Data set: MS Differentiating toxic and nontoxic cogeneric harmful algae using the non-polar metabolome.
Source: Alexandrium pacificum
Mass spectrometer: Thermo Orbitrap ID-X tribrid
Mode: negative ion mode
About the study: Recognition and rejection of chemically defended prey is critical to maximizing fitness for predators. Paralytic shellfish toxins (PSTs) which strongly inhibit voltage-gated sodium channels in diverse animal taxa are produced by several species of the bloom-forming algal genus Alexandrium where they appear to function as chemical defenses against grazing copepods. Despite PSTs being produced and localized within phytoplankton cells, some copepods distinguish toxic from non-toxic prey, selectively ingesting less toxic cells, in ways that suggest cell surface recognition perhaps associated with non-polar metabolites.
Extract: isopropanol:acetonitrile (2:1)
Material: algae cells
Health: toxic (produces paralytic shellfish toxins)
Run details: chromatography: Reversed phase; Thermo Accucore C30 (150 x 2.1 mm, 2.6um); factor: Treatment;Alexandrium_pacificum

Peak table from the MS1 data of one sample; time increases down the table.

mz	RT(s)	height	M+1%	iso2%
483.333	110	5.1e5	-	-
608.380	110	3.0e5	32	-
449.236	110	2.4e5	-	-
507.274	110	2.4e5	-	-
551.360	110	1.5e5	-	-
506.162	111	3.2e5	-	-
509.349	111	3.0e5	-	-
706.474	111	2.8e5	-	-
569.369	111	2.6e5	-	-
485.283	111	2.6e5	-	-
595.385	111	2.1e5	-	-
625.395	111	1.6e5	-	-
400.315	111	1.6e5	-	-
403.195	111	1.5e5	-	-
397.169	111	1.3e5	-	-
669.367	111	1.2e5	-	-
637.395	111	1.2e5	-	-
505.011	111	1.2e5	-	-
859.450	111	1.1e5	-	-
313.239	111	5.5e5	27	-
553.376	111	3.4e5	-	-
418.263	111	1.6e5	-	-
667.352	111	1.2e5	-	-
712.947	112	6.4e5	-	-
257.213	112	4.7e5	23	-
159.975	112	4.4e5	-	-
539.360	112	3.5e5	-	-
449.164	112	3.4e5	-	-
527.360	112	3.4e5	36	-
298.247	112	2.3e5	-	-
701.210	112	2.1e5	61	-
395.244	112	1.9e5	-	-
156.981	112	1.9e5	-	-
471.333	112	1.8e5	-	-
303.200	112	1.6e5	-	-
484.337	112	1.5e5	-	-
611.379	112	1.5e5	-	-
458.236	112	1.5e5	-	-
597.310	112	1.2e5	-	-
567.353	112	1.2e5	-	-
437.328	112	5.3e5	30	-
353.212	112	4.9e5	33	-
687.176	112	2.1e5	-	-
399.275	112	1.8e5	-	-
513.065	112	1.3e5	-	-
395.153	113	3.0e5	-	-
641.336	113	1.8e5	-	-
609.328	113	6.6e5	34	-
1023.732	113	1.7e5	47	-
919.414	113	1.1e5	85	-
469.030	113	1.1e5	-	-
866.567	114	1.4e5	-	-
667.406	114	1.2e5	-	-
477.126	115	7.6e5	-	-
869.548	115	4.2e5	52	21
823.543	115	4.0e5	45	-
491.194	115	3.8e5	23	-
537.184	115	2.6e5	-	-
717.408	115	2.6e5	-	-
461.268	115	1.7e5	-	-
413.177	115	1.4e5	-	-
299.099	115	1.3e5	-	-
638.367	115	1.1e5	-	-
483.274	116	3.0e5	26	-
367.231	116	2.8e5	-	-
711.399	116	5.6e5	37	-
307.195	116	4.2e5	-	-
525.254	116	1.9e5	-	-
580.361	116	1.3e5	-	-
737.172	116	1.2e5	-	-
308.998	116	1.2e5	-	-
385.332	116	1.1e5	-	-
373.111	117	6.6e5	-	-
897.372	117	2.7e5	-	-
402.114	117	1.6e5	-	-
381.247	117	1.1e5	-	-
536.345	117	6.6e5	24	-
382.304	117	3.0e5	-	-
1158.552	117	2.2e5	64	-
519.370	117	1.1e5	-	-
541.376	118	3.9e5	-	-
559.327	118	3.2e5	-	-
828.567	118	2.9e5	55	-
560.331	118	1.9e5	-	-
683.437	118	1.7e5	-	-
539.321	118	1.7e5	-	-
229.196	118	1.4e5	-	-
264.161	118	1.4e5	-	-
762.553	118	1.3e5	-	-
475.347	118	4.1e5	-	-
613.395	118	1.8e5	-	-
449.328	118	1.2e5	-	-
716.895	119	3.7e5	-	-
495.334	119	2.7e5	-	-
588.375	119	2.1e5	34	-
888.969	119	1.8e5	-	-
669.422	119	1.7e5	-	-
602.352	120	7.3e5	31	-
509.290	120	5.0e5	36	-
585.400	120	1.7e5	-	-
